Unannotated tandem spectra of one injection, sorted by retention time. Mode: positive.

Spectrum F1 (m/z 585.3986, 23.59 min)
BEGIN PEAKS
90.9776;1.6
226.9525;5.2
242.9256;1.8
265.9639;1.5
585.3983;100.0
END PEAKS

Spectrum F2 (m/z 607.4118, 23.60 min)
BEGIN PEAKS
85.9979;3.7
90.9770;12.4
129.9890;5.6
226.9520;18.9
265.9636;32.9
401.9374;3.5
607.4121;100.0
END PEAKS

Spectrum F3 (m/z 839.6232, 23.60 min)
BEGIN PEAKS
90.9772;40.3
158.9643;8.5
226.9521;38.9
294.9390;6.9
362.9269;20.7
420.2150;7.2
430.9138;20.2
498.9046;5.4
702.4740;21.6
703.4756;12.4
839.6221;100.0
END PEAKS

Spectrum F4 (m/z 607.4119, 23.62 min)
BEGIN PEAKS
85.9976;1.6
90.9768;4.9
129.9876;4.9
226.9523;10.4
265.9630;16.4
266.9657;1.7
362.9269;1.2
401.9389;2.2
605.4236;1.6
607.4114;100.0
END PEAKS

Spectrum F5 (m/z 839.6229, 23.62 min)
BEGIN PEAKS
90.9769;29.2
158.9643;7.0
226.9520;35.4
294.9391;5.3
362.9268;24.6
420.2154;4.5
430.9149;17.3
702.4713;18.9
703.4746;10.6
839.6224;100.0
END PEAKS

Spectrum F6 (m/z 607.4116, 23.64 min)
BEGIN PEAKS
85.9983;1.9
90.9768;4.1
129.9876;4.7
158.9649;1.4
226.9522;10.2
265.9631;16.6
401.9372;1.4
605.4250;1.3
607.4114;100.0
END PEAKS

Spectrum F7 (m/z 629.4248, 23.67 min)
BEGIN PEAKS
227.2022;2.3
629.4244;100.0
END PEAKS

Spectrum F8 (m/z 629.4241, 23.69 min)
BEGIN PEAKS
227.2003;1.2
309.2798;1.2
629.4240;100.0
END PEAKS

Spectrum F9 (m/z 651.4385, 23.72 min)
BEGIN PEAKS
90.9767;3.9
651.4372;100.0
END PEAKS

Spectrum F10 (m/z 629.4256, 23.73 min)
BEGIN PEAKS
629.4250;100.0
END PEAKS

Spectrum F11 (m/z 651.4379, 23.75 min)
BEGIN PEAKS
226.9516;3.0
242.9272;2.2
651.4381;100.0
END PEAKS

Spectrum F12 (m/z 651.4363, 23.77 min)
BEGIN PEAKS
90.9765;1.5
226.9519;2.1
227.2018;2.3
265.9615;1.3
651.4372;100.0
END PEAKS

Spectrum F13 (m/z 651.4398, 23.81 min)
BEGIN PEAKS
226.9532;3.6
242.9276;3.0
649.4545;4.3
651.4371;100.0
END PEAKS

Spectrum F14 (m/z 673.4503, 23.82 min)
BEGIN PEAKS
90.9767;11.5
129.9880;12.8
226.9520;27.5
265.9630;46.8
362.9277;5.3
401.9380;7.5
469.9248;3.8
673.4507;100.0
END PEAKS

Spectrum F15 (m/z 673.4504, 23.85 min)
BEGIN PEAKS
85.9974;2.9
90.9767;9.7
129.9879;10.1
158.9637;2.9
226.9522;17.3
227.2009;2.4
265.9629;33.2
266.9671;2.9
362.9273;2.4
401.9389;5.6
673.4506;100.0
END PEAKS

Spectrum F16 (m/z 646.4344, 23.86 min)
BEGIN PEAKS
129.9886;6.8
226.9529;4.9
265.9635;15.5
304.9743;9.4
646.4352;100.0
END PEAKS

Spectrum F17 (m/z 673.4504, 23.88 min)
BEGIN PEAKS
85.9979;3.4
90.9767;8.0
129.9878;8.2
226.9518;15.1
265.9633;27.9
362.9278;4.1
401.9379;5.3
673.4508;100.0
END PEAKS

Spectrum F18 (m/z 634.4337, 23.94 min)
BEGIN PEAKS
90.9770;36.9
158.9655;7.3
226.9522;100.0
294.9406;8.5
362.9273;27.2
430.9139;5.2
634.4354;38.2
END PEAKS

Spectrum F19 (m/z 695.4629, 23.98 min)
BEGIN PEAKS
227.2004;3.1
265.9637;2.9
695.4637;100.0
END PEAKS

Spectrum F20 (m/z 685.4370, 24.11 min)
BEGIN PEAKS
265.9631;5.5
685.4365;100.0
END PEAKS

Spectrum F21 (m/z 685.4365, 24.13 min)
BEGIN PEAKS
129.9882;2.0
226.9527;2.1
265.9640;3.3
685.4371;100.0
END PEAKS

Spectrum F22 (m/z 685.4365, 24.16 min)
BEGIN PEAKS
226.9519;2.4
265.9637;2.0
304.9762;2.3
683.4327;2.1
685.4361;100.0
END PEAKS

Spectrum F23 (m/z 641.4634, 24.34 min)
BEGIN PEAKS
129.9883;7.1
226.9536;6.1
265.9634;13.3
304.9739;6.4
639.4075;5.0
641.4614;100.0
END PEAKS

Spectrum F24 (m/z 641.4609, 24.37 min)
BEGIN PEAKS
265.9633;10.4
304.9757;4.9
639.4088;4.8
641.4601;100.0
END PEAKS

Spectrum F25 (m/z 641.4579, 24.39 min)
BEGIN PEAKS
90.9768;3.7
129.9875;4.8
226.9509;5.2
265.9635;7.0
304.9736;7.0
639.4070;5.8
641.4617;100.0
END PEAKS

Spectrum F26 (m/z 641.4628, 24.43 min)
BEGIN PEAKS
265.9635;12.1
304.9732;5.8
639.4083;8.8
641.4619;100.0
END PEAKS

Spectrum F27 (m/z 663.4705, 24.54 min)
BEGIN PEAKS
663.4736;100.0
END PEAKS

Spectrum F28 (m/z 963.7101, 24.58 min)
BEGIN PEAKS
963.7105;100.0
END PEAKS

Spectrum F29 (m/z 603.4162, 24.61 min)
BEGIN PEAKS
85.9978;4.0
90.9771;6.4
129.9878;7.0
226.9519;12.8
265.9639;31.5
603.4167;100.0
END PEAKS

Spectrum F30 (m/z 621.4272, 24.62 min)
BEGIN PEAKS
619.4404;9.6
621.4277;100.0
END PEAKS

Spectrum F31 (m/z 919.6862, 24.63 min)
BEGIN PEAKS
265.9651;3.3
919.6868;100.0
END PEAKS

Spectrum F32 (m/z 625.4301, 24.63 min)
BEGIN PEAKS
622.9345;2.9
625.4301;100.0
END PEAKS

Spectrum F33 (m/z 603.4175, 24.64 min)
BEGIN PEAKS
85.9980;4.7
90.9766;6.7
129.9880;6.6
226.9527;12.8
265.9637;32.1
603.4175;100.0
END PEAKS

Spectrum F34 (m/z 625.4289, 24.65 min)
BEGIN PEAKS
625.4288;100.0
END PEAKS

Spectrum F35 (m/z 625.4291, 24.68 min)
BEGIN PEAKS
625.4290;100.0
END PEAKS

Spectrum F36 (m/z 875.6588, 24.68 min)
BEGIN PEAKS
90.9766;8.1
265.9630;8.1
702.4730;4.6
875.6583;100.0
END PEAKS

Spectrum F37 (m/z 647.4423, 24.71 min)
BEGIN PEAKS
265.9642;3.3
304.9745;2.1
349.2868;2.1
647.4426;100.0
END PEAKS

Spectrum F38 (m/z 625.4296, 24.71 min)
BEGIN PEAKS
625.4302;100.0
END PEAKS

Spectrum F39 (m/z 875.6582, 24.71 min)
BEGIN PEAKS
90.9769;7.8
226.9517;4.6
265.9624;7.8
362.9258;4.4
401.9354;4.7
875.6581;100.0
END PEAKS

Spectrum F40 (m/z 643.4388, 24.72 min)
BEGIN PEAKS
129.9877;9.3
226.9509;4.1
265.9631;15.3
304.9738;10.3
309.2796;6.5
643.4388;100.0
END PEAKS

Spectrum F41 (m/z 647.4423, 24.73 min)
BEGIN PEAKS
129.9880;1.1
265.9632;2.6
304.9739;1.6
309.2788;1.1
644.9451;1.2
647.4420;100.0
END PEAKS

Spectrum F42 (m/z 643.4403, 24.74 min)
BEGIN PEAKS
129.9880;7.3
265.9624;13.9
304.9731;11.0
307.2627;6.7
309.2791;6.1
643.4395;100.0
END PEAKS

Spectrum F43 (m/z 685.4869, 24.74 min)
BEGIN PEAKS
265.9629;6.5
685.4861;100.0
END PEAKS

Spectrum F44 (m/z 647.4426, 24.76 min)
BEGIN PEAKS
115.0870;0.8
265.9633;1.7
307.2649;0.8
647.4426;100.0
END PEAKS

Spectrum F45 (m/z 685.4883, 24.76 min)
BEGIN PEAKS
265.9632;5.3
304.9742;4.8
685.4870;100.0
END PEAKS

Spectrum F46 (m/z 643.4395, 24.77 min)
BEGIN PEAKS
90.9766;9.1
129.9875;13.1
265.9626;26.2
304.9740;12.9
309.2797;8.4
643.4388;100.0
END PEAKS

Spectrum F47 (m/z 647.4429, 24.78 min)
BEGIN PEAKS
70.0653;0.9
265.9632;1.6
304.9735;0.9
309.2799;1.0
647.4427;100.0
END PEAKS

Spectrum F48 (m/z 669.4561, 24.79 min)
BEGIN PEAKS
669.4555;100.0
END PEAKS

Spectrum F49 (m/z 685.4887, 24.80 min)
BEGIN PEAKS
265.9640;4.1
304.9747;4.8
685.4874;100.0
END PEAKS

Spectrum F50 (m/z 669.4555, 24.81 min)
BEGIN PEAKS
309.2791;1.7
669.4557;100.0
END PEAKS

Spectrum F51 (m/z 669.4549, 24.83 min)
BEGIN PEAKS
309.2796;1.0
669.4554;100.0
END PEAKS

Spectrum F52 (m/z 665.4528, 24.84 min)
BEGIN PEAKS
307.2633;9.6
309.2786;10.7
663.4659;5.0
665.4530;100.0
END PEAKS

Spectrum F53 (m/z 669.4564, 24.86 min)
BEGIN PEAKS
307.2638;1.4
309.2795;1.7
310.2810;0.6
666.9597;1.2
669.4557;100.0
END PEAKS

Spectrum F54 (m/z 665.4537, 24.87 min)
BEGIN PEAKS
307.2655;7.6
309.2800;14.9
663.4670;7.9
665.4526;100.0
END PEAKS

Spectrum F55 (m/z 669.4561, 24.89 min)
BEGIN PEAKS
307.2637;1.1
309.2800;1.2
669.4552;100.0
END PEAKS

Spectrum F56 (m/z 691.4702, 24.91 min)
BEGIN PEAKS
691.4689;100.0
END PEAKS

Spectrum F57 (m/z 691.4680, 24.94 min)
BEGIN PEAKS
691.4692;100.0
END PEAKS

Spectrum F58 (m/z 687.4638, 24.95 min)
BEGIN PEAKS
307.2637;14.9
309.2794;30.1
685.4849;46.7
687.4670;100.0
END PEAKS

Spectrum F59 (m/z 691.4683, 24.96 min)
BEGIN PEAKS
307.2643;1.5
309.2785;1.5
691.4684;100.0
END PEAKS

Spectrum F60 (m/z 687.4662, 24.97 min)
BEGIN PEAKS
307.2639;14.8
309.2793;21.0
685.4866;26.2
687.4664;100.0
END PEAKS

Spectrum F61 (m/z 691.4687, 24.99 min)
BEGIN PEAKS
307.2631;1.4
309.2796;1.8
688.9737;1.0
691.4689;100.0
END PEAKS

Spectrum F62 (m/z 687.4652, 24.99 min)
BEGIN PEAKS
307.2638;16.9
309.2793;23.2
685.4867;9.4
687.4654;100.0
END PEAKS

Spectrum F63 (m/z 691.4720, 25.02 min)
BEGIN PEAKS
307.2636;1.2
309.2807;1.9
691.4684;100.0
END PEAKS

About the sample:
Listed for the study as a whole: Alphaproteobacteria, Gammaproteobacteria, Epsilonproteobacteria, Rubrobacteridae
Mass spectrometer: maXis
Preparation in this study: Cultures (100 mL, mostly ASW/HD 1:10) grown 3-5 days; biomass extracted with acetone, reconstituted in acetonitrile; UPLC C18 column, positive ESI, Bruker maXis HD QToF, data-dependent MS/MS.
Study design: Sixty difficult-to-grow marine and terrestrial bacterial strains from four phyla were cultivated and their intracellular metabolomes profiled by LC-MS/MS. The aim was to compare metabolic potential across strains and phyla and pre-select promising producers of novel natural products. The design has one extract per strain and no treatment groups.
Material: bacterial cells
Extract: acetone extract of biomass
Method: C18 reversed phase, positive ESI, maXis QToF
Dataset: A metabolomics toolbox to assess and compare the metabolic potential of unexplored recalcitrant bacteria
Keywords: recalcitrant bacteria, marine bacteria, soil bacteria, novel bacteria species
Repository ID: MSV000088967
